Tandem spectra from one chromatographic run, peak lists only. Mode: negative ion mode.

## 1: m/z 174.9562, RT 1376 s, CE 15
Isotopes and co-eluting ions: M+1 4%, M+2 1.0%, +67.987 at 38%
mz:
84.960,102.972,130.964,157.227
Relative intensity:
25,100,19,34

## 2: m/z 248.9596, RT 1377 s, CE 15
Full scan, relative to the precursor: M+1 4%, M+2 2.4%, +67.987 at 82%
mz:
140.052,145.030,157.907,158.924,159.949,180.911,233.171,236.046
Relative intensity:
64,97,82,45,58,42,100,82

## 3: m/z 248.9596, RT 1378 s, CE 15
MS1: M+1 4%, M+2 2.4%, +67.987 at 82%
mz:
186.862,211.874,216.852,216.872,216.878,237.107
Relative intensity:
31,43,100,88,32,69

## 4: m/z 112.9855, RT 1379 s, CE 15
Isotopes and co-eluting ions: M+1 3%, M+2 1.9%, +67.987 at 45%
mz:
80.967,85.369
Relative intensity:
100,34

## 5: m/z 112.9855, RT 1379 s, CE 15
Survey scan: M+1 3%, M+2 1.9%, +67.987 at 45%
mz:
111.064
Relative intensity:
100

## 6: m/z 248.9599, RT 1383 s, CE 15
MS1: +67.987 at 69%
mz:
52.970,108.968,132.976,160.915,162.930,178.098,198.914,234.866
Relative intensity:
49,54,54,43,65,54,100,41

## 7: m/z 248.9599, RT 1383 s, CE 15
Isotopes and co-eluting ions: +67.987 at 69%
mz:
106.638,138.910
Relative intensity:
64,100

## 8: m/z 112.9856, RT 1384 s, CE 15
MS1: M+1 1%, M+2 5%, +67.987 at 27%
mz:
103.599
Relative intensity:
100

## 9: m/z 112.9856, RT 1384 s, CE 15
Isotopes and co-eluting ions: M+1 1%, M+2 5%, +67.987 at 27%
mz:
99.925
Relative intensity:
100

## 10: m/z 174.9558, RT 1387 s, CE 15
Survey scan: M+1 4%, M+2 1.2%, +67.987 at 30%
mz:
86.975,110.974,144.893,174.955
Relative intensity:
100,38,36,76

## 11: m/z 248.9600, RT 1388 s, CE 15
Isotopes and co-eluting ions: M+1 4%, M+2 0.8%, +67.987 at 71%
mz:
60.737,65.425,71.338,136.970,175.031
Relative intensity:
16,27,100,30,11

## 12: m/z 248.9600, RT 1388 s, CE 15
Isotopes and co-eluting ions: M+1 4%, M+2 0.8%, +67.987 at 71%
mz:
91.128,148.903,207.856,209.873,230.850
Relative intensity:
84,75,69,66,100

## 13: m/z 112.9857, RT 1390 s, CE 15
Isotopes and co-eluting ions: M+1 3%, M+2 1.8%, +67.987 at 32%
mz:
72.118,95.770,106.344
Relative intensity:
100,70,32

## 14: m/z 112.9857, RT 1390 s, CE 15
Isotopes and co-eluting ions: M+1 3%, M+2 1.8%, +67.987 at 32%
mz:
66.244,90.219
Relative intensity:
100,79

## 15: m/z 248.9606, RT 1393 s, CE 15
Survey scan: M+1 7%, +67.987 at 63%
mz:
64.420,86.688,136.924,170.665,177.691,190.956,214.570
Relative intensity:
33,35,30,37,30,100,46

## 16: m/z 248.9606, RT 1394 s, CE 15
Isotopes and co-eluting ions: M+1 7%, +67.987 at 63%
mz:
147.901,185.861,229.861,233.924
Relative intensity:
39,54,100,39

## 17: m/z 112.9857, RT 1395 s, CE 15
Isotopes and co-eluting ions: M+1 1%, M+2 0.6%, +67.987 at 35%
mz:
50.024,64.944,99.924,110.031
Relative intensity:
53,100,35,93

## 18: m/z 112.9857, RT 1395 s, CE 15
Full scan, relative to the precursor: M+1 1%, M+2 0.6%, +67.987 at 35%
mz:
100.127
Relative intensity:
100

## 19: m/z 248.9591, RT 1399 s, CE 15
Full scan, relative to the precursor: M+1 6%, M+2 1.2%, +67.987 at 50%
mz:
78.047,142.896,152.875,168.886,202.906
Relative intensity:
88,63,75,79,100

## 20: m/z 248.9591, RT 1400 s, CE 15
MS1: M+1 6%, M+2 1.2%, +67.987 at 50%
mz:
190.879
Relative intensity:
100

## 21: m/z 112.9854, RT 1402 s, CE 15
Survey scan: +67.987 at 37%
mz:
53.701,81.299,85.721,99.530
Relative intensity:
100,22,21,30

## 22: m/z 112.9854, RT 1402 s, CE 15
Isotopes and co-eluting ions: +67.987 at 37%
mz:
99.923
Relative intensity:
100

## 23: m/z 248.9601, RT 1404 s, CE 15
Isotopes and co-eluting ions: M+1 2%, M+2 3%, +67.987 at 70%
mz:
76.060,103.952,111.095,136.920,148.895,160.903,182.884,221.139,233.906,234.830
Relative intensity:
28,59,100,25,19,21,41,40,40,68

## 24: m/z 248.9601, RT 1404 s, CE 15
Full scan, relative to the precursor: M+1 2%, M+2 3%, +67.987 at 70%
mz:
57.942,78.033,135.912
Relative intensity:
100,56,77

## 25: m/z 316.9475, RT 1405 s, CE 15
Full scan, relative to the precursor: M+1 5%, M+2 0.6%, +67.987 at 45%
mz:
86.977,136.921,144.188,178.876,184.877,185.081,203.873,227.863,260.890,300.834
Relative intensity:
32,15,20,16,25,30,31,100,38,15

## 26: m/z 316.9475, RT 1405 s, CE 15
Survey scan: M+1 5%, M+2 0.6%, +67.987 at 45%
mz:
112.983,116.927,130.837,173.888,174.958,208.865
Relative intensity:
92,100,38,35,40,50

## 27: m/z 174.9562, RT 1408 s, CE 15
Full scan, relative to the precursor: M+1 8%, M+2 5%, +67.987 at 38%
mz:
63.078,74.088,90.932,116.931,146.964
Relative intensity:
100,83,67,65,73

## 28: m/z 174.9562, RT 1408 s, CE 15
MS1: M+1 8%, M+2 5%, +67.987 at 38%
mz:
53.314,102.972,159.891
Relative intensity:
76,100,48

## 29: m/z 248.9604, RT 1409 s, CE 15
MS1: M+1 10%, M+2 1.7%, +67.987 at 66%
mz:
53.856,89.625,101.717,101.824,117.322,168.864,220.802,234.867
Relative intensity:
57,100,50,43,36,48,55,36

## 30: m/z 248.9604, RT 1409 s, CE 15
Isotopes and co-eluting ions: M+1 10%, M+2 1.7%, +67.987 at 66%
mz:
84.083,152.913,178.903,180.921,188.927
Relative intensity:
12,16,26,13,100

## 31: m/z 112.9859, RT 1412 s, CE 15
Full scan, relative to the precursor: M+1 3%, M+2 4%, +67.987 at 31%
mz:
53.254,55.217,80.710,85.584,85.912,95.647,99.616
Relative intensity:
56,50,100,37,30,25,30

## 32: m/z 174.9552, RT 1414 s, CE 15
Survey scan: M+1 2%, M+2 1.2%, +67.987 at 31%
mz:
69.147,95.660,130.967,146.099
Relative intensity:
89,100,84,77

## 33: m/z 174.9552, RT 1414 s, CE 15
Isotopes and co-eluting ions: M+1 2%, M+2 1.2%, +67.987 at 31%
mz:
86.975
Relative intensity:
100

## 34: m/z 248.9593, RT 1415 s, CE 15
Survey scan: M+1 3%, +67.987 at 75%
mz:
59.890,105.030,112.985,113.104,114.885,115.968,209.098,220.842
Relative intensity:
100,21,30,17,41,36,19,18

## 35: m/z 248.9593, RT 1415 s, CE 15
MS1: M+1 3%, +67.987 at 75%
mz:
78.959,160.994,212.851
Relative intensity:
53,100,53

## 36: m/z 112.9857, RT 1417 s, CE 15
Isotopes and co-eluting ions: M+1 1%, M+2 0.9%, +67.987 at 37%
mz:
70.290,70.708
Relative intensity:
56,100

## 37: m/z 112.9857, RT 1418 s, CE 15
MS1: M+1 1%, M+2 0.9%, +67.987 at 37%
mz:
66.473
Relative intensity:
100

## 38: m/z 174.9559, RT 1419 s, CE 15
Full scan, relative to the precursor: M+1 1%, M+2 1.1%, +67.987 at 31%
mz:
70.543,72.456,108.835,136.421,157.908
Relative intensity:
73,67,70,55,100

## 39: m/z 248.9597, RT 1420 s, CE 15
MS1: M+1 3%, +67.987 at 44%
mz:
109.115,176.923,215.899,216.875,220.145,225.194
Relative intensity:
59,50,100,91,69,66

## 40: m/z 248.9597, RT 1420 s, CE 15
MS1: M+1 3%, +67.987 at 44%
mz:
146.922,148.899,155.079,170.892,180.902,212.880,216.873
Relative intensity:
67,40,100,49,35,37,44

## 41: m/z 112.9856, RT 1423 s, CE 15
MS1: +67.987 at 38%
mz:
67.585,98.631,102.158
Relative intensity:
65,100,83

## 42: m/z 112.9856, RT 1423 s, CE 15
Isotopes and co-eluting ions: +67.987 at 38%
mz:
79.085
Relative intensity:
100

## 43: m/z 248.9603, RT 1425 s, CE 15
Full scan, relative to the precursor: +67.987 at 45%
mz:
84.976,93.031,98.902,140.048,158.926,180.912,216.929
Relative intensity:
81,39,100,98,67,55,52

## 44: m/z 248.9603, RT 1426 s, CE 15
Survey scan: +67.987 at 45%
mz:
226.137
Relative intensity:
100

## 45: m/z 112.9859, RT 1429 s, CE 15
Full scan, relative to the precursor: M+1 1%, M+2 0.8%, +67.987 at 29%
mz:
52.875,93.323
Relative intensity:
100,55

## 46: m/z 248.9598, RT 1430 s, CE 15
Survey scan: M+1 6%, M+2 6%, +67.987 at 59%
mz:
80.926,158.923,170.900,231.851
Relative intensity:
74,100,89,81

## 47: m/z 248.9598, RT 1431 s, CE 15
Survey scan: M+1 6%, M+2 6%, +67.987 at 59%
mz:
123.654,135.914,148.901,160.535,183.879
Relative intensity:
67,100,49,72,67

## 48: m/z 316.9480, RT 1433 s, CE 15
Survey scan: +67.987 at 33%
mz:
112.985,113.107,142.897,144.943,153.938,227.871,227.876,229.894,280.796,282.926
Relative intensity:
38,47,38,38,100,43,87,57,52,41

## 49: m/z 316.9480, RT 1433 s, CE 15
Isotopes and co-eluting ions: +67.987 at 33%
mz:
86.977,115.038,135.919,136.932,163.885,182.061,200.893,206.871,210.882,280.802
Relative intensity:
35,75,45,66,100,45,58,31,34,63

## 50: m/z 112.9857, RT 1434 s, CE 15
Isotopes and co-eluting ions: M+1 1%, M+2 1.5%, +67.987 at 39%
mz:
50.195,72.027,73.938
Relative intensity:
72,100,84

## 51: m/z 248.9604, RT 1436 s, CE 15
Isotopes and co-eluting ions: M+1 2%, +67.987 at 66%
mz:
50.639,68.636,68.648,97.758,111.219,152.266,156.911,181.872,214.864,228.293
Relative intensity:
40,27,37,47,19,100,91,21,36,22

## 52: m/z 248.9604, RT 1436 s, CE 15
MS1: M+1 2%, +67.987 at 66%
mz:
76.937,125.910,135.167,202.912,202.920
Relative intensity:
74,100,65,79,87

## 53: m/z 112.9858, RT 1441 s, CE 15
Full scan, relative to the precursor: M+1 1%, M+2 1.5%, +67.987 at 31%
mz:
99.925
Relative intensity:
100

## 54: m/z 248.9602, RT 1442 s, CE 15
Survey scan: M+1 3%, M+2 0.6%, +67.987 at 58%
mz:
112.984,127.144,140.900,147.891,177.891,182.031,232.843
Relative intensity:
35,62,40,33,100,48,44

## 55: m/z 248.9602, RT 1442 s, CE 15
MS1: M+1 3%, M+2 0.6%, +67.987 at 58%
mz:
112.988,186.869,204.979,229.200,234.967
Relative intensity:
100,19,19,18,21

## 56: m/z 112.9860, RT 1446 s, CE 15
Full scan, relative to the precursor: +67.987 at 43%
mz:
53.305,56.140,72.854,74.617,83.172,86.288
Relative intensity:
49,38,46,43,100,54

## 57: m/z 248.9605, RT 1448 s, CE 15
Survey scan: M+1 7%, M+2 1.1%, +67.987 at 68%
mz:
112.986,126.001,135.924,153.067,180.927,188.784
Relative intensity:
59,47,50,47,100,75

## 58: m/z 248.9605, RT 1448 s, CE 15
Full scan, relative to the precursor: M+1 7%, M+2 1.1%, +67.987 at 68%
mz:
156.906
Relative intensity:
100

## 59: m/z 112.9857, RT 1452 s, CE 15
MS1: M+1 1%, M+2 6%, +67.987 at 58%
mz:
55.155,71.990
Relative intensity:
100,38

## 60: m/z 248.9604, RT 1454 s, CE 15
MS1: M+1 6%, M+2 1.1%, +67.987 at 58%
mz:
62.962,94.128,112.986,135.915,136.065,140.916,148.925,166.868,169.169,214.862
Relative intensity:
38,74,37,100,54,43,70,41,52,35

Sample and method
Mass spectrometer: Waters SYNAPT G2-S
